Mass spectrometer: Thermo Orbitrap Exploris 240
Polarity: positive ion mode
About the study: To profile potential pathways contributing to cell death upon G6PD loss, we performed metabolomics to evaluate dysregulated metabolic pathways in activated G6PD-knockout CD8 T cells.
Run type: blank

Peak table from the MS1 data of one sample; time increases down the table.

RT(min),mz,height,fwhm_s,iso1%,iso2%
12.55,184.133,4.2e3,25,-,-
12.58,444.894,8.6e3,150,-,-
12.58,236.149,5.1e3,11,-,-
12.58,364.866,4.4e3,18,-,-
12.61,448.866,5.3e3,132,-,-
12.61,125.107,4.2e3,14,-,-
12.64,426.884,7.8e3,148,-,-
12.64,265.918,6.0e3,157,-,-
12.64,478.865,5.3e3,146,-,-
12.67,422.869,4.6e4,172,24,-
12.67,262.943,1.4e4,172,-,-
12.67,421.873,1.2e4,170,-,-
12.67,446.906,1.0e4,165,-,-
12.67,338.020,4.4e3,11,-,-
12.70,194.118,8.3e4,41,-,-
12.70,428.874,2.4e4,179,-,-
12.70,506.851,2.2e4,207,-,-
12.70,568.852,9.5e3,169,-,-
12.70,604.821,6.3e3,136,-,-
12.70,259.190,5.0e3,41,-,-
12.70,356.880,4.8e3,27,-,-
12.70,525.847,4.6e3,28,-,-
12.70,498.400,4.5e3,34,-,-
12.70,466.876,4.2e3,12,-,-
12.73,344.892,4.0e4,175,17,-
12.73,522.826,7.2e3,155,-,-
12.73,384.884,7.0e3,167,-,-
12.73,366.917,6.1e3,148,-,-
12.73,288.939,5.0e3,11,-,-
12.73,183.138,4.0e3,12,-,-
12.76,321.914,2.1e4,170,-,-
12.76,401.887,1.9e4,172,-,-
12.76,404.859,1.8e4,205,30,-
12.76,383.877,8.3e3,167,-,-
12.76,528.832,7.0e3,169,-,-
12.76,338.870,4.7e3,68,-,-
12.78,474.893,1.2e4,172,-,-
12.78,202.084,9.3e3,219,-,-
12.81,243.936,8.9e3,175,-,-
12.81,324.921,5.3e3,67,-,-
